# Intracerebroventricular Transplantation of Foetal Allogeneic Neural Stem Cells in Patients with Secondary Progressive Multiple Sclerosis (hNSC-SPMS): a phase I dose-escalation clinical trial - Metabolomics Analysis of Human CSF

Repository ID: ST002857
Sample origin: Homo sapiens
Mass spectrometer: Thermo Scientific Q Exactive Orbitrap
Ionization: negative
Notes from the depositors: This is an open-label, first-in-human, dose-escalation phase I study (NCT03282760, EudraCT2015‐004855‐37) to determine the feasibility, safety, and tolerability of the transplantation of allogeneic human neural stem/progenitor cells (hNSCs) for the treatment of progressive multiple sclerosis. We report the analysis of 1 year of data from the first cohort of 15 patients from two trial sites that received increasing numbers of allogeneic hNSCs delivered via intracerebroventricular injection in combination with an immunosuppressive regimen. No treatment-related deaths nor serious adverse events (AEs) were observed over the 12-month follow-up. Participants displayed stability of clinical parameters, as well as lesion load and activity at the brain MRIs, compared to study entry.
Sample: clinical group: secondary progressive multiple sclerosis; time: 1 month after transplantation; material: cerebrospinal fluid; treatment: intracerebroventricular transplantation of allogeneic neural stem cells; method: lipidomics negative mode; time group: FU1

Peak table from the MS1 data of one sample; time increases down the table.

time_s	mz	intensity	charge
19	724.826	1.7e5	-
19	340.851	1.4e5	-
19	808.827	1.4e5	-
19	624.855	1.3e5	-
19	646.818	1.3e5	-
19	151.060	1.3e5	-
21	141.016	1.3e7	1
21	305.023	7.9e6	1
21	387.027	7.5e6	1
21	469.030	4.4e6	1
21	223.020	4.0e6	1
21	551.033	2.7e6	1
21	526.988	1.7e6	1
21	633.036	1.6e6	1
21	427.019	1.4e6	1
21	608.992	1.3e6	1
21	320.972	9.4e5	-
21	402.975	7.5e5	1
21	690.995	7.1e5	1
21	484.978	6.9e5	1
21	608.909	5.4e5	-
21	526.905	4.8e5	-
21	690.912	4.7e5	-
21	772.998	3.7e5	-
21	528.902	3.5e5	-
21	610.906	3.4e5	-
21	772.916	3.3e5	-
21	566.981	3.3e5	-
21	322.968	3.2e5	-
21	444.902	3.0e5	-
21	748.954	3.0e5	-
21	692.909	2.7e5	-
21	748.871	2.6e5	-
21	417.037	2.6e5	-
21	364.896	2.4e5	-
21	854.918	2.4e5	-
21	750.868	2.2e5	-
21	566.897	2.1e5	-
21	774.912	2.1e5	-
21	335.034	2.1e5	-
21	648.901	2.1e5	-
21	830.957	2.0e5	-
21	446.899	1.9e5	-
21	499.041	1.9e5	-
21	624.966	1.9e5	-
21	280.896	1.9e5	-
21	830.874	1.7e5	-
21	542.962	1.7e5	-
21	832.872	1.6e5	-
21	673.029	1.5e5	-
21	856.916	1.4e5	-
21	912.877	1.3e5	-
21	648.984	1.3e5	-
21	544.851	1.3e5	-
21	568.895	1.3e5	-
22	345.016	1.7e6	1
22	574.994	1.0e6	1
22	492.991	9.9e5	1
22	509.022	9.8e5	1
22	656.998	8.6e5	1
22	632.953	8.5e5	1
22	550.950	8.4e5	1
22	715.040	7.8e5	1
22	468.946	6.7e5	1
22	714.956	6.7e5	1
22	263.013	6.5e5	-
22	739.001	6.4e5	1
22	796.960	4.3e5	-
22	591.026	3.6e5	-
22	821.004	3.5e5	1
22	797.042	3.4e5	-
22	590.942	3.0e5	-
22	878.963	2.8e5	-
22	181.009	2.7e5	-
22	508.939	2.6e5	-
22	567.007	2.4e5	-
22	672.945	2.4e5	-
22	403.000	2.1e5	-
22	373.011	1.9e5	-
22	855.001	1.9e5	-
22	754.947	1.8e5	-
22	485.004	1.8e5	-
22	426.936	1.7e5	-
22	903.007	1.7e5	-
22	649.010	1.7e5	-
22	960.966	1.6e5	-
22	936.922	1.6e5	-
22	798.958	1.6e5	-
22	778.993	1.5e5	-
22	291.008	1.5e5	-
22	460.959	1.5e5	-
22	879.046	1.5e5	-
22	566.923	1.4e5	-
22	730.931	1.3e5	-
22	650.899	1.3e5	-
22	730.903	1.3e5	-
23	410.988	1.5e6	1
23	614.986	3.1e5	-
23	696.990	2.5e5	-
23	222.937	2.2e5	-
23	286.974	1.7e5	-
23	590.968	1.6e5	-
23	672.971	1.5e5	-
23	306.937	1.5e5	-
24	328.985	9.8e5	1
24	246.981	6.7e5	-
24	532.983	3.1e5	-
24	450.980	2.6e5	-
24	225.007	2.1e5	-
24	368.977	2.0e5	-
24	141.052	1.5e5	-
25	261.099	4.9e5	1
25	447.035	1.4e5	1
27	365.032	1.4e5	1
31	283.029	2.1e5	-
32	150.008	2.2e5	1
32	165.040	3.7e6	1
32	149.009	2.2e6	1
32	166.040	3.8e5	-
32	241.039	2.5e5	-
32	178.098	1.6e5	-
66	222.680	3.0e5	-
69	141.016	3.1e5	-
69	203.023	4.1e5	-
75	223.376	3.3e5	-
75	222.679	1.9e5	1
76	222.684	1.3e5	-
78	141.016	2.7e5	-
82	331.053	1.7e5	1
83	317.037	9.0e5	-
83	222.684	2.9e5	-
83	318.036	1.8e5	-
85	297.047	2.1e6	-
85	235.973	6.5e5	-
85	299.044	3.2e5	1
86	298.046	3.8e5	-
86	473.218	3.0e6	1
86	167.019	1.5e5	-
87	222.679	5.2e5	-
87	238.673	1.8e5	-
88	224.028	2.9e7	1
88	321.062	1.5e5	-
88	223.028	1.5e8	-
88	239.059	5.4e7	-
88	225.025	1.7e7	-
88	240.059	7.0e6	1
88	241.056	5.8e6	-
88	321.050	2.7e5	1
88	141.016	2.3e5	1
88	438.826	2.0e5	-
89	243.053	2.1e5	-
89	227.022	5.3e5	-
89	242.061	1.4e5	-
90	223.375	7.1e5	1
90	202.026	2.9e5	-
90	239.445	2.4e5	1
91	222.684	3.5e5	-
91	236.971	2.1e5	-
95	359.048	1.4e5	1
96	225.007	4.7e5	-
101	313.079	1.2e7	1
101	298.047	2.2e6	-
101	299.044	1.4e6	-
101	315.058	3.9e5	-
101	300.043	1.9e5	1
102	331.053	3.1e5	-
105	473.218	3.7e6	1
106	583.257	1.3e5	1
107	167.019	2.9e5	1
107	209.030	1.4e5	-
108	299.081	5.1e6	-
108	300.080	7.6e5	1
108	301.078	5.3e5	1
108	285.065	1.9e5	-
113	297.153	1.4e5	1
114	301.006	1.4e5	-
115	359.048	2.2e5	1
116	371.066	1.4e6	1
119	339.200	1.8e5	1
119	423.074	1.4e5	1
119	307.192	1.3e5	1
119	165.040	3.6e7	1
119	149.008	2.5e7	1
119	166.040	3.7e6	1
119	150.008	2.6e6	1
119	167.019	2.4e5	-
119	150.988	2.4e5	-
119	469.088	1.3e5	1
119	247.044	1.3e5	-
121	389.077	4.4e7	1
121	449.098	2.4e6	1
121	425.053	1.2e6	1
121	449.044	1.2e6	1
121	435.082	1.0e6	1
121	317.037	9.9e5	-
121	671.100	6.7e5	1
121	599.060	6.5e5	1
121	393.069	4.2e5	1
121	452.072	4.1e5	1
121	521.083	3.7e5	1
121	471.080	3.4e5	1
121	433.066	3.3e5	-
121	318.036	1.8e5	-
121	319.033	1.7e5	-
121	505.052	2.0e5	1
121	389.878	1.5e5	1
121	317.071	1.3e5	-
122	313.079	1.9e7	1
122	297.047	1.5e7	-
122	298.047	2.9e6	-
122	299.044	2.0e6	-
122	135.047	1.3e5	1
122	300.043	2.5e5	1
123	311.169	4.2e5	1
123	205.159	2.4e5	1
124	233.154	1.6e5	1
126	141.016	1.9e5	-
127	199.170	1.9e5	1
131	325.184	3.6e5	-
131	403.092	4.6e6	1
131	361.260	2.9e5	1
133	238.672	1.8e5	-
134	239.059	5.2e7	-
134	224.028	2.7e7	1
134	225.025	1.8e7	-
134	240.058	6.8e6	1
134	373.045	4.7e6	1
134	321.050	4.0e5	-
134	222.684	2.4e5	-
134	239.444	1.9e5	-
134	243.053	1.9e5	-
134	499.090	1.7e5	-
134	322.051	1.5e5	-
134	498.094	1.3e5	-
134	150.988	2.4e5	-
136	222.679	6.0e5	-
136	373.099	1.8e5	1
136	223.374	5.2e5	-
136	166.086	2.4e5	-
137	387.097	5.0e5	1
138	507.085	4.3e5	1
138	449.061	3.1e5	1
138	431.302	2.4e5	-
138	339.200	2.3e5	-
138	433.317	1.8e5	1
139	469.087	1.8e5	-
139	165.040	5.8e7	1
139	149.008	4.2e7	1
139	166.039	5.9e6	1
139	150.008	4.4e6	1
139	209.067	1.6e6	1
139	150.988	3.6e5	-
139	164.818	2.9e5	-
139	167.019	2.7e5	-
139	247.044	1.8e5	-
139	210.066	1.7e5	-
139	247.031	1.4e5	-
140	165.261	2.9e5	1
141	471.080	6.9e5	1
141	452.072	4.7e5	1
141	531.046	2.5e5	-
141	375.025	2.2e5	1
141	507.031	1.6e5	-
141	388.285	1.4e5	-
141	164.821	1.3e5	-
141	244.997	1.3e5	-
141	389.077	7.0e7	1
141	449.043	6.7e6	1
141	449.098	4.2e6	1
141	599.060	2.4e6	1
141	671.100	2.3e6	1
141	435.082	1.4e6	1
141	425.053	1.4e6	1
141	317.037	1.4e6	-
141	377.004	9.9e5	1
141	393.069	7.2e5	1
141	304.964	4.7e5	-
141	509.064	4.0e5	1
141	602.058	3.3e5	1
141	318.036	3.3e5	-
141	282.995	3.0e5	1
141	359.084	2.6e5	1
141	419.050	2.5e5	1
141	743.140	2.1e5	1
141	347.011	1.8e5	-
141	524.081	1.8e5	-
141	226.987	1.7e5	-
141	319.033	1.7e5	-
141	232.924	1.7e5	-
141	437.025	1.6e5	-
141	581.049	1.4e5	-
141	453.037	1.3e5	-
141	457.064	1.3e5	-
142	255.233	8.1e6	1
142	645.317	4.3e5	1
142	433.066	4.3e5	1
142	389.877	3.2e5	1
142	388.272	2.3e5	-
142	337.236	1.8e5	-
142	471.066	1.3e5	1
143	311.099	1.7e6	-
143	312.099	3.0e5	-
143	389.873	1.8e5	-
145	695.312	5.9e5	1
145	158.974	2.8e5	-
145	223.375	1.3e6	1
145	222.679	9.3e5	-
145	571.112	6.4e5	1
145	395.069	4.7e5	1
145	239.444	3.9e5	-
145	316.075	3.8e5	-
145	205.159	3.6e5	1
145	581.140	3.2e5	-
145	283.086	2.7e5	-
145	582.140	2.0e5	1
147	239.059	8.0e7	-
147	225.025	2.8e7	-
147	240.059	1.0e7	1
147	241.056	8.2e6	1
147	389.291	3.0e6	1
147	227.029	2.4e5	-
147	601.058	8.8e5	-
147	509.010	5.4e5	-
147	635.037	3.1e5	1
147	663.056	1.5e5	-
148	463.059	7.9e5	1
148	223.119	1.9e5	-
148	243.060	1.3e5	-
149	222.679	6.7e5	-
149	238.673	2.2e5	-
149	226.007	1.5e5	-
149	355.999	1.4e5	-
149	224.028	4.4e7	-
149	223.375	1.1e6	-
149	227.201	6.6e5	1
149	239.445	3.4e5	-
149	223.677	1.7e5	-
149	269.248	1.7e5	-
150	299.026	2.5e6	-
150	225.007	1.2e6	-
150	523.062	6.4e5	1
150	242.056	6.0e5	-
150	300.026	4.6e5	-
150	301.023	3.6e5	-
150	166.086	1.9e5	-
151	321.062	1.6e5	-
151	613.076	1.3e5	-
151	227.004	1.6e5	-
152	403.092	7.6e6	1
152	387.061	3.8e5	-
153	361.260	3.9e5	1
153	865.216	3.6e5	1
153	206.996	1.9e5	-
154	223.028	2.6e8	-
154	923.240	2.1e7	1
154	507.121	2.8e6	-
154	226.024	2.2e6	-
154	593.123	1.8e6	1
154	743.139	1.4e6	1
154	815.179	8.6e5	-
154	226.028	7.8e5	-
154	241.039	7.3e5	-
154	816.179	7.2e5	1
154	321.050	6.0e5	-
154	544.121	5.2e5	-
154	500.090	3.7e5	-
154	683.173	3.6e5	1
154	438.825	3.3e5	-
154	467.110	2.7e5	-
154	834.190	2.5e5	-
154	432.033	1.8e5	-
154	504.122	1.7e5	-
154	525.112	1.5e5	-
154	335.570	1.5e5	-
154	529.103	1.5e5	-
154	526.110	1.4e5	-
154	242.038	1.4e5	-
154	501.068	1.3e5	-
155	222.680	1.0e6	-
155	223.378	6.4e5	-
155	238.675	3.0e5	-
155	376.042	2.3e5	-
155	510.119	2.3e5	-
155	675.097	2.1e5	-
156	301.006	4.2e5	1
156	141.016	2.5e5	-
156	499.072	1.5e5	-
156	253.217	1.5e5	-
156	228.966	1.4e5	-
156	271.013	1.3e5	-
157	283.264	5.1e6	1
157	655.159	4.3e5	1
157	315.058	3.6e5	-
157	645.130	3.5e5	-
157	135.047	2.3e5	-
157	647.129	2.3e5	1
157	672.148	2.3e5	1
157	343.053	2.2e5	-
157	447.119	1.4e5	-
157	909.188	1.4e5	-
